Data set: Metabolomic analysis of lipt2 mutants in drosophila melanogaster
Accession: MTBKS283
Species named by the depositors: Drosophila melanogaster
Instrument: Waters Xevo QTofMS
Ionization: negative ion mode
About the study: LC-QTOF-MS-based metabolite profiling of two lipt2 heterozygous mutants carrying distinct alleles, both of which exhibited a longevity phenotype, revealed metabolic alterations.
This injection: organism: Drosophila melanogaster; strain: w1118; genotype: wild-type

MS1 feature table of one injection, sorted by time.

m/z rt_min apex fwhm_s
807.493 15.52 1.1e1 7
253.220 15.52 5.1e0 7
299.266 15.53 2.0e0 11
223.023 15.55 1.3e1 7
114.062 15.55 5.1e0 8
280.236 15.56 1.0e1 11
113.315 15.56 3.0e0 6
162.985 15.56 3.0e0 10
75.006 15.57 7.1e0 5
68.999 15.57 6.1e0 6
115.078 15.57 5.1e0 4
141.345 15.57 4.4e0 5
91.004 15.58 1.3e1 23
212.979 15.58 8.1e0 6
329.282 15.58 5.1e0 6
104.957 15.58 4.1e0 11
129.096 15.58 3.0e0 3
465.350 15.59 1.5e1 9
98.939 15.59 9.1e0 5
699.501 15.59 8.1e0 6
340.234 15.59 5.1e0 8
465.335 15.60 1.2e1 6
168.990 15.63 1.1e1 5
102.958 15.63 7.1e0 6
115.040 15.63 5.1e0 6
61.018 15.63 2.0e0 6
684.525 15.64 1.1e1 4
451.343 15.65 1.1e1 6
684.500 15.66 1.1e1 4
129.004 15.66 5.1e0 9
87.044 15.66 5.1e0 4
885.539 15.66 4.6e0 6
121.035 15.67 6.9e0 6
884.574 15.69 1.3e1 4
234.976 15.69 6.2e0 3
505.338 15.69 6.1e0 6
329.263 15.70 5.1e0 6
157.091 15.71 3.0e0 6
159.101 15.73 3.0e0 6
113.991 15.74 1.4e1 11
291.002 15.74 5.8e0 4
698.554 15.74 5.1e0 6
655.493 15.76 4.1e0 7
181.066 15.76 2.0e0 6
876.497 15.78 1.1e1 7
702.510 15.78 1.0e1 4
194.984 15.79 1.0e1 6
257.233 15.79 4.1e0 6
128.005 15.80 1.5e1 18
728.521 15.80 1.4e1 6
134.048 15.80 4.1e0 8
460.321 15.81 1.1e1 4
351.247 15.81 6.9e0 5
635.483 15.83 1.5e1 4
197.006 15.83 1.4e1 11
212.974 15.83 1.0e1 8
339.234 15.83 1.0e1 17
302.969 15.84 1.5e1 8
262.980 15.84 1.4e1 6
182.988 15.84 1.0e1 6
668.470 15.84 9.1e0 6
419.238 15.84 2.0e0 6
200.173 15.85 1.1e1 7
98.939 15.86 1.3e1 6
688.510 15.86 1.2e1 3
234.983 15.87 1.4e1 5
98.944 15.87 1.2e1 17
68.998 15.87 6.1e0 19
288.982 15.87 5.1e0 4
157.001 15.88 1.4e1 7
479.360 15.88 1.4e1 6
113.987 15.88 1.3e1 10
591.284 15.88 1.1e1 4
329.268 15.88 1.0e1 6
129.057 15.88 5.1e0 7
929.709 15.88 4.1e0 6
249.971 15.88 3.0e0 4
85.027 15.88 2.0e0 8
115.926 15.90 6.1e0 6
171.140 15.90 4.1e0 6
125.044 15.91 9.1e0 8
129.095 15.92 6.6e0 6
117.016 15.92 3.0e0 4
323.219 15.94 1.1e1 8
129.980 15.94 8.1e0 6
806.604 15.94 8.0e0 6
307.017 15.94 7.1e0 6
118.986 15.94 5.1e0 6
295.003 15.94 4.1e0 4
718.534 15.95 1.2e1 6
872.580 15.95 1.1e1 3
144.071 15.97 3.0e0 4
696.485 15.98 1.5e1 4
585.476 15.98 2.0e0 5
68.994 15.99 5.1e0 5
341.117 16.00 7.1e0 8
104.954 16.00 5.1e0 7
87.013 16.00 4.1e0 5
939.594 16.00 3.0e0 4
912.575 16.00 3.0e0 7
168.992 16.02 1.0e1 6
403.269 16.02 8.1e0 4
121.030 16.02 7.2e0 11
129.004 16.02 6.1e0 4
311.284 16.02 6.1e0 5
104.954 16.02 5.1e0 7
97.010 16.04 5.5e0 8
103.038 16.04 4.1e0 6
94.983 16.04 3.0e0 6
966.564 16.04 3.0e0 6
460.325 16.05 1.3e1 9
479.362 16.05 1.2e1 6
493.358 16.05 1.0e1 5
739.551 16.05 1.0e1 6
391.290 16.05 4.1e0 5
276.991 16.06 1.3e1 15
126.937 16.06 9.1e0 4
437.350 16.06 6.1e0 5
82.948 16.06 5.1e0 6
912.575 16.06 3.0e0 7
260.973 16.06 3.0e0 4
384.931 16.07 7.1e0 5
515.393 16.07 2.0e0 6
113.988 16.08 1.0e1 5
105.019 16.08 1.0e1 6
714.519 16.08 6.1e0 6
697.558 16.09 1.5e1 8
341.109 16.09 1.2e1 5
114.275 16.09 3.0e0 6
197.001 16.11 1.5e1 8
451.355 16.11 1.0e1 6
802.573 16.11 6.2e0 5
939.673 16.11 4.1e0 5
103.005 16.11 2.4e0 7
115.594 16.11 2.0e0 7
194.985 16.12 1.4e1 11
618.902 16.12 4.1e0 6
98.941 16.13 1.2e1 4
253.218 16.13 8.3e0 4
132.942 16.13 7.1e0 4
291.010 16.15 1.1e1 8
126.933 16.15 8.1e0 3
104.951 16.15 4.1e0 3
116.968 16.15 2.5e0 8
672.936 16.15 2.0e0 5
230.870 16.16 1.3e1 4
726.550 16.16 1.2e1 4
307.236 16.16 1.1e1 10
592.285 16.16 8.9e0 8
740.525 16.16 8.1e0 6
75.006 16.16 6.1e0 8
142.597 16.16 5.1e0 6
398.951 16.16 4.1e0 6
351.261 16.18 1.2e1 8
84.991 16.18 9.0e0 6
135.041 16.18 5.1e0 9
73.026 16.18 4.1e0 8
162.970 16.18 3.0e0 6
105.016 16.19 8.1e0 10
309.019 16.19 6.3e0 8
115.077 16.19 5.1e0 5
96.962 16.19 3.0e0 4
324.212 16.19 2.0e0 8
82.951 16.20 5.1e0 5
125.042 16.21 9.8e0 6
339.229 16.21 8.1e0 7
696.504 16.22 7.1e0 5
337.227 16.22 6.1e0 9
166.996 16.22 5.7e0 4
495.296 16.22 2.0e0 6
739.522 16.23 5.1e0 5
358.982 16.23 4.7e0 3
460.337 16.25 1.4e1 5
698.553 16.25 1.4e1 6
144.063 16.25 4.1e0 3
419.226 16.25 3.0e0 6
592.276 16.26 9.1e0 7
330.271 16.26 3.0e0 7
98.938 16.27 1.5e1 11
711.563 16.27 9.1e0 5
94.983 16.27 3.0e0 7
276.989 16.28 1.2e1 7
588.921 16.28 8.0e0 4
452.942 16.28 7.1e0 5
311.295 16.28 6.1e0 11
82.947 16.28 5.1e0 6
344.978 16.28 4.9e0 5
227.202 16.29 1.6e1 12
725.565 16.29 1.5e1 5
729.566 16.29 1.2e1 6
370.961 16.29 1.2e1 20
307.228 16.29 1.2e1 9
506.932 16.29 8.1e0 3
256.782 16.29 3.0e0 4
465.347 16.30 1.3e1 6
125.037 16.30 8.1e0 8
359.003 16.30 6.1e0 2
115.039 16.30 5.0e0 8
591.271 16.32 1.5e1 15
686.907 16.32 5.1e0 6
68.993 16.33 4.1e0 8
487.235 16.33 3.0e0 6
280.235 16.34 1.2e1 4
148.064 16.34 5.1e0 4
329.274 16.35 1.1e1 3
105.021 16.35 6.7e0 5
166.991 16.35 6.0e0 5
257.246 16.35 4.1e0 4
257.664 16.35 3.0e0 7
339.224 16.36 1.1e1 7
708.890 16.36 3.0e0 4
305.016 16.39 1.0e1 6
384.936 16.40 1.1e1 9
200.865 16.40 1.0e1 6
96.964 16.40 5.1e0 4
309.019 16.41 9.1e0 11
126.936 16.41 8.1e0 11
75.005 16.41 3.0e0 5
197.005 16.42 1.5e1 23
330.960 16.42 1.0e1 8
132.946 16.42 1.0e1 4
121.028 16.42 6.1e0 10
632.888 16.42 2.0e0 6
410.948 16.42 2.0e0 7
116.967 16.43 4.1e0 8
291.008 16.46 1.6e1 9
143.016 16.46 1.3e1 15
84.991 16.46 1.0e1 9
60.016 16.46 6.0e0 6
73.025 16.46 2.0e0 6
111.025 16.48 6.1e0 8
118.991 16.48 4.6e0 4
113.990 16.50 1.4e1 6
105.017 16.51 1.1e1 10
387.114 16.51 7.2e0 3
141.231 16.53 7.1e0 8
307.013 16.53 6.1e0 6
110.980 16.53 3.0e0 8
98.940 16.54 1.3e1 11
102.927 16.54 8.8e0 6
305.028 16.54 6.1e0 5
334.906 16.54 2.0e0 5
323.220 16.55 1.1e1 17
712.567 16.55 7.1e0 8
132.938 16.55 5.5e0 6
200.174 16.57 1.4e1 10
285.265 16.57 1.2e1 13
591.289 16.57 1.2e1 8
115.076 16.57 3.7e0 7
230.868 16.58 1.0e1 7
460.332 16.58 8.1e0 6
177.096 16.58 3.0e0 3
152.978 16.58 3.0e0 4
291.003 16.60 1.2e1 6
126.939 16.60 7.1e0 8
117.056 16.60 6.1e0 4
212.977 16.60 5.4e0 4
132.944 16.61 9.1e0 6
84.987 16.61 9.1e0 6
656.904 16.61 4.1e0 4
75.007 16.61 4.1e0 9
742.934 16.61 3.0e0 5
114.994 16.62 1.0e1 5
142.462 16.62 6.1e0 5
424.958 16.62 5.1e0 4
129.977 16.63 7.3e0 4
588.910 16.63 6.1e0 3
359.000 16.63 5.8e0 6
68.997 16.63 4.1e0 7
104.950 16.64 6.1e0 10
113.985 16.65 1.4e1 10
105.021 16.65 1.1e1 6
104.957 16.65 6.0e0 5
127.752 16.69 3.1e0 4
96.965 16.72 6.1e0 4
562.944 16.75 3.8e0 6
798.932 16.76 3.0e0 4
362.979 16.77 1.1e1 5
758.970 16.78 7.1e0 4
428.966 16.79 1.2e1 4
531.958 16.79 2.6e0 4
400.952 16.82 1.5e1 3
471.970 16.82 1.1e1 5
404.945 16.83 1.6e1 4
241.970 16.84 1.4e1 5
115.968 16.84 9.1e0 5
145.940 16.85 1.5e1 7
299.961 16.85 1.2e1 8
183.970 16.85 8.1e0 8
480.955 16.88 3.0e0 8
310.957 16.89 1.3e1 6
328.851 16.89 9.1e0 5
188.903 16.89 5.1e0 3
112.939 16.90 1.4e1 5
192.889 16.90 3.0e0 6
410.911 16.91 1.4e1 6
324.957 16.91 1.3e1 5
400.953 16.92 1.3e1 5
126.958 16.93 1.3e1 8
386.940 16.97 1.1e1 5
60.014 16.98 5.1e0 6
91.003 17.00 3.0e0 4
159.955 17.01 4.7e0 4
61.019 17.05 3.0e0 6
154.935 17.06 6.1e0 5
184.958 17.08 1.3e1 4
116.934 17.10 5.1e0 9
372.928 17.10 3.0e0 3
146.962 17.11 2.0e0 6
89.024 17.13 3.0e0 6
226.951 17.14 1.0e1 5
116.930 17.19 7.1e0 5
243.971 17.19 6.1e0 6
132.868 17.19 5.1e0 8
119.037 17.20 1.1e1 8
134.868 17.26 6.1e0 13
102.954 17.27 2.0e0 6
119.032 17.28 1.3e1 5
116.933 17.31 8.1e0 9
249.982 17.33 1.4e1 8
128.963 17.34 6.1e0 7
142.022 17.34 5.1e0 9
244.967 17.39 1.2e1 5
174.955 17.41 6.1e0 7
284.994 17.45 7.1e0 6
60.020 17.48 4.1e0 3
142.025 17.50 8.1e0 12
119.034 17.54 1.5e1 18
242.966 17.57 1.2e1 8
182.963 17.59 5.1e0 6
249.971 17.65 4.1e0 6
182.964 17.67 4.1e0 4
230.949 17.67 3.0e0 2
155.001 17.68 4.1e0 4
189.960 17.73 3.0e0 8
218.004 17.75 4.1e0 4
128.003 17.76 4.4e0 7
102.957 17.77 5.1e0 8
142.974 17.80 1.4e1 12
218.008 17.81 8.1e0 5
223.021 17.81 4.1e0 4
242.972 17.82 7.1e0 4
118.923 17.83 1.1e1 4
70.946 17.83 8.1e0 3
116.970 17.83 6.1e0 4
102.957 17.86 5.1e0 8
187.008 17.89 2.0e0 9
128.959 17.94 8.1e0 4
142.019 17.95 9.1e0 27
142.979 18.01 1.3e1 6
118.921 18.01 7.1e0 6
89.025 18.01 5.1e0 10
128.004 18.02 4.1e0 5
142.972 18.04 1.6e1 6
128.960 18.05 7.8e0 6
60.015 18.07 5.4e0 4
188.972 18.08 8.1e0 5
60.018 18.11 6.1e0 5
182.967 18.11 5.1e0 4
219.007 18.12 3.0e0 13
118.920 18.15 1.0e1 12
218.000 18.16 6.1e0 4
89.020 18.26 7.1e0 8
128.008 18.31 3.0e0 5
118.918 18.33 1.3e1 4
234.974 18.35 2.0e0 6
118.922 18.39 1.2e1 7
182.973 18.39 4.1e0 4
142.020 18.51 1.4e1 6
60.020 18.54 5.7e0 4
116.974 18.58 5.1e0 5
174.949 18.58 3.0e0 5
118.919 18.61 1.5e1 22
182.962 18.61 5.1e0 10
60.020 18.64 4.1e0 4
96.966 18.64 3.0e0 5
89.019 18.64 3.0e0 8
142.972 18.65 1.3e1 8
144.977 18.65 3.0e0 7
240.973 18.70 1.3e1 13
242.965 18.70 8.8e0 5
192.959 18.70 3.0e0 8
142.976 18.77 1.5e1 22
111.025 18.77 2.0e0 5
91.003 18.79 3.0e0 4
128.964 18.80 9.1e0 3
158.992 18.81 6.1e0 11
142.017 18.82 9.1e0 8
60.016 18.85 6.1e0 4
201.028 18.86 4.1e0 4
299.008 18.93 8.1e0 13
172.834 18.94 2.0e0 5
218.003 18.96 8.1e0 4
118.918 18.98 1.3e1 8
91.003 18.98 3.0e0 8
168.832 18.99 3.0e0 6
240.967 19.00 1.4e1 8
144.979 19.02 3.0e0 4
118.922 19.03 1.2e1 9
105.016 19.03 3.0e0 4
